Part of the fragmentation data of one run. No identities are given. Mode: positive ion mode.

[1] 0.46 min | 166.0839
{"mz": [103.050, 120.077, 91.050, 77.034, 121.081, 118.059, 104.053, 101.036, 86.047, 92.055, 93.066, 102.043, 119.072], "intensity": [100, 48, 36, 17, 14, 13, 13, 7, 6, 6, 6, 5, 4]}

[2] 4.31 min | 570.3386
{"mz": [184.070, 535.337, 185.075, 145.057, 452.235, 477.271, 104.103, 184.118, 412.205, 459.959, 211.146, 120.079, 275.183, 203.124], "intensity": [100, 21, 19, 18, 17, 16, 15, 14, 14, 14, 13, 13, 13, 13]}

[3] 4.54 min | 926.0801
{"mz": [922.011, 923.014, 924.019, 800.119, 922.759, 187.108, 176.038, 626.806, 702.348, 909.839, 487.250, 163.062, 380.138, 830.749], "intensity": [100, 20, 20, 14, 14, 13, 12, 12, 12, 12, 11, 11, 11, 11]}

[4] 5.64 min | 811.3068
{"mz": [425.135, 427.126, 426.143, 409.164, 426.204, 184.075, 424.148, 188.915, 711.764, 397.320, 339.176, 607.033, 262.003, 227.072], "intensity": [100, 22, 21, 12, 10, 9, 9, 8, 8, 8, 8, 8, 8, 7]}

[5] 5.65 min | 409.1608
{"mz": [409.160, 205.981, 223.132, 91.049, 149.134, 123.120, 280.152, 95.082, 364.292, 135.113, 339.216, 97.992, 212.865, 271.217], "intensity": [100, 11, 11, 10, 10, 10, 10, 8, 8, 8, 8, 8, 8, 8]}

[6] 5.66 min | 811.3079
{"mz": [425.135, 426.137, 427.131, 184.070, 471.979, 165.010, 233.151, 431.995, 482.051, 410.165, 573.589, 138.901, 270.082, 538.959], "intensity": [100, 41, 19, 18, 16, 15, 14, 14, 14, 13, 13, 13, 13, 13]}

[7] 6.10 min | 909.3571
{"mz": [437.192, 499.164, 438.195, 495.151, 439.195, 437.246, 491.124, 497.143, 437.034, 490.136, 276.722, 119.084, 415.270, 513.141], "intensity": [100, 32, 28, 16, 11, 10, 8, 7, 7, 7, 6, 6, 5, 5]}

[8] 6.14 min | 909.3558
{"mz": [437.191, 499.162, 495.148, 438.195, 184.075, 496.160, 491.134, 493.335, 492.148, 497.148, 500.158, 493.133, 439.199, 365.108], "intensity": [100, 36, 25, 23, 12, 8, 8, 7, 7, 6, 6, 6, 6, 5]}

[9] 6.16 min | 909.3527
{"mz": [437.192, 438.193, 495.147, 496.158, 492.137, 491.129, 499.162, 490.144, 563.847, 448.133, 569.203, 494.119, 439.200, 500.160], "intensity": [100, 46, 14, 12, 11, 10, 9, 9, 9, 7, 7, 7, 7, 7]}

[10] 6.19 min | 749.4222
{"mz": [437.192, 438.195, 437.254, 184.073, 439.198, 135.076, 415.199, 606.539, 336.227, 103.042, 334.324, 338.169, 652.481, 339.281], "intensity": [100, 27, 22, 12, 11, 10, 9, 9, 9, 8, 8, 8, 7, 7]}

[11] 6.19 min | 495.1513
{"mz": [437.190, 184.070, 438.199, 123.111, 292.058, 104.104, 435.091, 194.955, 233.172, 391.178, 196.058, 326.009, 245.855, 358.149], "intensity": [100, 30, 16, 13, 13, 13, 13, 12, 12, 12, 12, 12, 11, 11]}

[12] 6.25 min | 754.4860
{"mz": [437.192, 438.199, 184.072, 439.199, 652.111, 532.467, 607.258, 126.053, 437.275, 441.033, 694.511, 509.030, 186.074, 444.954], "intensity": [100, 30, 16, 7, 5, 5, 5, 5, 5, 4, 4, 4, 4, 4]}

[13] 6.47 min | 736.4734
{"mz": [437.193, 184.072, 438.188, 507.308, 345.125, 438.319, 435.174, 703.387, 245.139, 455.184, 617.174, 308.994, 48.931, 635.065], "intensity": [100, 26, 24, 14, 12, 12, 12, 11, 11, 11, 11, 10, 10, 10]}

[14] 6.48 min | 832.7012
{"mz": [184.070, 322.259, 265.149, 275.183, 371.786, 538.918, 154.083, 619.012, 497.107, 652.872, 677.020, 355.213, 361.120, 716.954], "intensity": [100, 20, 14, 13, 12, 12, 12, 11, 10, 10, 10, 10, 10, 10]}

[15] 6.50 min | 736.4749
{"mz": [437.191, 438.199, 439.202, 120.075, 185.066, 452.905, 237.248, 257.970, 255.092, 524.142, 111.113, 518.885, 313.272, 414.084], "intensity": [100, 13, 11, 10, 10, 10, 9, 9, 8, 8, 8, 8, 8, 8]}

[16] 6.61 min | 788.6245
{"mz": [184.071, 605.552, 436.768, 786.592, 185.078, 287.739, 91.071, 93.092, 341.307, 351.011, 521.074, 125.046, 628.584, 204.086], "intensity": [100, 18, 12, 12, 11, 11, 11, 10, 10, 10, 10, 10, 10, 10]}

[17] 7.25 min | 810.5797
{"mz": [184.071, 185.075, 291.224, 273.225, 628.536, 359.200, 291.245, 767.393, 793.578, 89.057, 120.967, 124.995, 391.234, 209.112], "intensity": [100, 26, 13, 11, 10, 10, 9, 9, 8, 8, 8, 8, 8, 8]}

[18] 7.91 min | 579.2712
{"mz": [579.274, 561.272, 184.072, 577.532, 119.090, 172.044, 576.410, 562.408, 272.141, 133.058, 170.938, 266.108, 294.918, 115.083], "intensity": [100, 16, 14, 12, 11, 11, 10, 10, 10, 9, 9, 9, 9, 9]}

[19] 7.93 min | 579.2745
{"mz": [579.273, 576.409, 439.413, 133.062, 120.084, 577.509, 354.300, 155.077, 184.070, 165.094, 198.098, 445.192, 135.079, 101.058], "intensity": [100, 11, 10, 9, 9, 8, 8, 8, 7, 7, 7, 7, 7, 7]}

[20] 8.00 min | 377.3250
{"mz": [182.083, 226.186, 222.162, 184.066, 196.103, 202.114, 236.013, 195.088, 181.048, 183.081, 198.815, 252.161, 262.254, 89.057], "intensity": [100, 68, 62, 58, 51, 51, 50, 48, 46, 42, 41, 41, 41, 40]}

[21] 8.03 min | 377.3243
{"mz": [268.797, 184.072, 200.034, 225.950, 182.105, 147.056, 321.217, 320.163, 182.079, 195.102, 195.121, 315.164, 196.097, 210.079], "intensity": [100, 84, 82, 82, 75, 74, 70, 68, 66, 62, 51, 49, 47, 47]}

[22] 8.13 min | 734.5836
{"mz": [184.071, 185.076, 195.002, 140.066, 591.568, 695.490, 272.081, 86.094, 415.234, 309.290, 141.948, 204.086, 278.010, 395.338], "intensity": [100, 13, 12, 9, 9, 8, 7, 7, 7, 7, 7, 7, 6, 6]}

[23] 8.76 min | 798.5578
{"mz": [184.071, 613.486, 796.612, 185.075, 738.468, 737.481, 86.097, 615.493, 739.486, 198.974, 798.549, 614.475, 657.583, 796.563], "intensity": [100, 17, 12, 10, 9, 8, 6, 6, 6, 5, 5, 5, 5, 5]}

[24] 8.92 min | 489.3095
{"mz": [489.310, 487.365, 212.037, 147.107, 201.055, 210.119, 265.001, 375.294, 473.267, 487.224, 363.169, 81.068, 203.093, 129.070], "intensity": [100, 13, 11, 11, 11, 11, 10, 10, 10, 10, 10, 10, 10, 10]}

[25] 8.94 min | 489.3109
{"mz": [489.313, 101.069, 487.343, 249.887, 140.064, 145.043, 300.151, 326.110, 365.295, 251.035, 151.076, 201.050, 250.837, 260.239], "intensity": [100, 12, 12, 10, 10, 9, 9, 9, 8, 7, 7, 7, 7, 7]}

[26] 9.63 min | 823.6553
{"mz": [184.073, 765.499, 639.495, 423.322, 763.496, 641.508, 640.499, 764.495, 642.525, 424.322, 146.979, 441.329, 766.512, 86.094], "intensity": [100, 72, 69, 67, 63, 53, 39, 37, 33, 32, 30, 27, 27, 24]}

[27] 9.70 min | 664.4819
{"mz": [523.471, 524.473, 607.383, 661.465, 203.130, 495.264, 551.323, 125.057, 662.458, 280.275, 496.279, 175.138, 268.263, 80.940], "intensity": [100, 69, 38, 37, 25, 22, 22, 22, 22, 21, 21, 20, 20, 19]}

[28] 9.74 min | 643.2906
{"mz": [643.293, 567.249, 339.286, 118.088, 100.988, 209.155, 231.185, 301.265, 184.074, 375.164, 622.335, 109.095, 567.384, 511.191], "intensity": [100, 9, 8, 8, 6, 6, 6, 6, 6, 6, 6, 6, 6, 6]}

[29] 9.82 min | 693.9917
{"mz": [184.071, 87.040, 203.126, 200.118, 549.495, 117.086, 550.482, 175.132, 261.162, 690.487, 159.133, 186.076, 135.893, 377.264], "intensity": [100, 48, 34, 28, 26, 23, 22, 21, 18, 17, 16, 16, 15, 14]}

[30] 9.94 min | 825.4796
{"mz": [184.071, 305.978, 825.484, 306.977, 164.006, 264.264, 821.738, 683.578, 307.983, 163.110, 369.321, 645.487, 768.588, 823.550], "intensity": [100, 42, 31, 15, 11, 9, 9, 9, 9, 8, 7, 7, 7, 7]}

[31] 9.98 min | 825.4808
{"mz": [184.072, 305.979, 825.476, 264.264, 763.490, 124.998, 146.979, 109.096, 756.558, 306.979, 687.628, 162.099, 766.514, 630.603], "intensity": [100, 40, 17, 17, 15, 14, 11, 11, 10, 10, 9, 9, 8, 8]}

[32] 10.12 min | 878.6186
{"mz": [518.490, 536.502, 305.980, 519.493, 264.266, 860.621, 265.273, 698.558, 284.999, 862.607, 184.068, 321.274, 507.497, 247.252], "intensity": [100, 80, 78, 53, 50, 32, 32, 29, 26, 26, 24, 24, 23, 22]}

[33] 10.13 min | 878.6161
{"mz": [536.500, 305.977, 518.492, 264.267, 537.506, 519.497, 184.069, 265.271, 520.505, 252.306, 283.996, 267.997, 538.507, 285.001], "intensity": [100, 57, 46, 43, 29, 26, 25, 23, 22, 21, 21, 19, 18, 17]}

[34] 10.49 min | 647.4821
{"mz": [647.481, 264.266, 335.216, 645.455, 282.269, 391.235, 321.245, 155.139, 537.377, 172.102, 580.638, 630.634, 644.499, 511.391], "intensity": [100, 29, 22, 21, 19, 18, 12, 11, 11, 10, 10, 10, 10, 10]}

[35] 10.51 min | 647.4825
{"mz": [647.484, 264.264, 391.248, 139.042, 201.163, 645.466, 490.358, 110.067, 126.100, 644.418, 123.073, 644.588, 184.069, 189.011], "intensity": [100, 24, 19, 18, 18, 18, 17, 16, 15, 15, 14, 14, 14, 14]}

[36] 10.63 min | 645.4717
{"mz": [645.468, 313.272, 335.220, 389.228, 436.023, 229.162, 293.212, 315.275, 133.083, 159.137, 296.218, 507.376, 323.925, 336.219], "intensity": [100, 15, 14, 14, 11, 10, 10, 10, 10, 10, 10, 10, 9, 9]}

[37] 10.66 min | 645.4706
{"mz": [645.470, 389.218, 333.200, 277.220, 643.495, 335.223, 245.090, 199.113, 133.173, 425.395, 109.100, 391.247, 151.105, 179.112], "intensity": [100, 18, 16, 14, 13, 13, 12, 12, 12, 11, 11, 11, 11, 11]}

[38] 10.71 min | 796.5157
{"mz": [738.544, 611.459, 796.522, 184.071, 666.486, 794.548, 739.554, 223.090, 613.515, 653.544, 267.167, 740.543, 175.040, 231.155], "intensity": [100, 39, 36, 34, 28, 22, 20, 19, 19, 18, 18, 18, 17, 17]}

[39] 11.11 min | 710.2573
{"mz": [669.227, 667.234, 670.230, 668.238, 642.515, 164.005, 653.198, 643.515, 641.500, 685.246, 671.235, 327.294, 559.337, 641.565], "intensity": [100, 77, 39, 35, 26, 17, 16, 15, 15, 14, 14, 13, 11, 10]}

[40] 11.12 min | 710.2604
{"mz": [667.235, 668.246, 669.236, 651.191, 670.235, 708.641, 708.604, 642.520, 710.255, 685.252, 643.520, 708.274, 644.526, 601.832], "intensity": [100, 54, 47, 26, 16, 15, 15, 13, 13, 12, 12, 11, 11, 11]}

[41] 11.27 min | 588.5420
{"mz": [588.547, 217.197, 455.986, 585.255, 327.335, 427.085, 460.382, 146.938, 91.051, 309.284, 459.320, 583.247, 526.532, 573.313], "intensity": [100, 16, 15, 13, 13, 13, 13, 12, 12, 12, 12, 12, 11, 11]}

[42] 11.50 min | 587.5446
{"mz": [587.544, 545.356, 449.172, 135.055, 319.047, 482.522, 531.315, 161.134, 229.962, 184.077, 237.088, 249.148, 585.436, 216.928], "intensity": [100, 16, 15, 14, 13, 12, 12, 12, 12, 11, 11, 11, 11, 11]}

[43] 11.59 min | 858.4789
{"mz": [119.082, 427.248, 428.255, 415.217, 573.309, 120.084, 133.059, 841.457, 574.306, 281.138, 429.247, 416.208, 387.169, 227.101], "intensity": [100, 90, 34, 18, 17, 17, 16, 15, 15, 15, 14, 12, 11, 11]}

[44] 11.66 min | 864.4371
{"mz": [864.439, 428.254, 836.729, 119.092, 131.063, 825.263, 432.991, 741.528, 651.784, 91.047, 549.476, 101.064, 574.312, 233.026], "intensity": [100, 22, 19, 19, 17, 17, 16, 16, 16, 15, 15, 15, 15, 14]}

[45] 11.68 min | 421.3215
{"mz": [421.319, 169.076, 90.973, 198.065, 378.217, 161.018, 211.084, 393.270, 134.998, 147.040, 198.138, 321.136, 199.099, 212.031], "intensity": [100, 16, 16, 16, 16, 14, 14, 13, 13, 12, 12, 12, 12, 12]}

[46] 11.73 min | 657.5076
{"mz": [657.507, 601.517, 327.915, 339.281, 376.181, 319.254, 247.242, 361.314, 451.271, 379.241, 122.103, 264.274, 294.015, 655.570], "intensity": [100, 16, 14, 14, 14, 13, 13, 13, 13, 13, 12, 12, 12, 12]}

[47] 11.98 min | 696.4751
{"mz": [623.384, 567.326, 645.365, 694.623, 624.390, 511.265, 455.195, 456.203, 150.095, 435.400, 632.490, 140.066, 568.323, 161.046], "intensity": [100, 65, 49, 33, 29, 26, 19, 19, 17, 17, 17, 16, 16, 15]}

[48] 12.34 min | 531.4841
{"mz": [531.482, 529.536, 399.224, 359.026, 528.550, 330.316, 176.059, 271.116, 181.077, 323.201, 162.988, 237.215, 167.128, 175.003], "intensity": [100, 31, 23, 19, 19, 18, 18, 18, 17, 17, 16, 16, 16, 16]}

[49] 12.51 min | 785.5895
{"mz": [184.072, 146.982, 785.594, 783.572, 599.489, 723.486, 124.997, 782.565, 504.243, 509.386, 97.097, 478.331, 504.393, 91.973], "intensity": [100, 21, 18, 16, 14, 14, 14, 13, 10, 10, 9, 9, 9, 9]}

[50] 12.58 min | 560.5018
{"mz": [560.500, 557.571, 558.569, 558.509, 218.110, 309.320, 311.892, 124.086, 557.631, 103.038, 231.080, 440.655, 156.985, 184.070], "intensity": [100, 22, 15, 14, 13, 13, 13, 12, 12, 11, 11, 11, 11, 10]}

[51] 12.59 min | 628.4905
{"mz": [560.501, 561.504, 313.267, 562.515, 120.001, 625.411, 217.075, 221.224, 285.005, 563.519, 133.095, 293.215, 355.061, 233.225], "intensity": [100, 45, 13, 12, 9, 9, 9, 9, 9, 9, 8, 8, 8, 8]}

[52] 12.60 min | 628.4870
{"mz": [560.501, 561.500, 562.505, 137.134, 98.982, 301.124, 213.141, 133.099, 101.066, 447.836, 215.163, 563.999, 327.238, 128.951], "intensity": [100, 55, 23, 9, 8, 8, 7, 6, 6, 6, 6, 6, 6, 5]}

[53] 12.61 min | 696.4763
{"mz": [560.500, 561.503, 562.506, 694.634, 309.222, 162.135, 151.042, 420.183, 312.292, 237.065, 205.115, 675.548, 383.320, 630.506], "intensity": [100, 41, 20, 12, 9, 9, 9, 9, 9, 8, 8, 8, 8, 8]}

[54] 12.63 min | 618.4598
{"mz": [560.501, 561.501, 80.943, 616.585, 562.507, 615.429, 615.567, 284.274, 399.087, 326.114, 359.077, 135.116, 312.289, 575.521], "intensity": [100, 31, 15, 14, 13, 12, 12, 12, 11, 11, 11, 10, 10, 10]}

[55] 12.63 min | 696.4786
{"mz": [560.501, 561.505, 694.622, 562.509, 560.579, 155.182, 319.212, 159.114, 512.104, 535.832, 101.094, 232.075, 225.013, 158.964], "intensity": [100, 39, 16, 13, 8, 6, 5, 5, 5, 5, 5, 5, 5, 4]}

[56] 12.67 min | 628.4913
{"mz": [560.503, 561.505, 562.504, 313.270, 162.138, 173.111, 314.260, 245.228, 314.294, 560.639, 562.256, 287.232, 563.505, 542.513], "intensity": [100, 50, 13, 5, 3, 3, 3, 3, 3, 3, 3, 3, 3, 3]}

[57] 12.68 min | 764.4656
{"mz": [184.071, 226.951, 158.963, 101.073, 761.592, 87.042, 104.115, 626.512, 185.075, 762.491, 264.261, 577.522, 228.078, 158.989], "intensity": [100, 44, 34, 22, 19, 13, 12, 12, 11, 11, 11, 10, 10, 9]}

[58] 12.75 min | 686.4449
{"mz": [560.502, 561.507, 170.964, 496.076, 137.101, 203.119, 301.010, 429.278, 277.136, 636.731, 333.221, 134.014, 176.065, 511.415], "intensity": [100, 48, 15, 15, 15, 15, 15, 15, 14, 14, 13, 13, 13, 13]}

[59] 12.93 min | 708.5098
{"mz": [551.323, 663.454, 607.387, 495.268, 608.387, 184.070, 664.451, 552.332, 552.412, 496.267, 606.264, 497.257, 109.100, 575.319], "intensity": [100, 90, 71, 49, 43, 33, 30, 25, 19, 18, 16, 16, 15, 14]}

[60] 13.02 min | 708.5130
{"mz": [607.392, 551.327, 663.456, 495.268, 608.396, 664.456, 552.333, 496.269, 553.335, 665.458, 439.205, 184.072, 609.399, 639.496], "intensity": [100, 87, 67, 37, 34, 33, 18, 14, 10, 7, 7, 5, 5, 5]}

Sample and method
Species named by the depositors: Homo sapiens
MS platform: maXis
Preparation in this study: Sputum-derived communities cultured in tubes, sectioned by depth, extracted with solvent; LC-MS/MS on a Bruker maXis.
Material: sputum culture section
Treatment: tobramycin
Project: 3D WinCF Tubes
Tags: cystic fibrosis
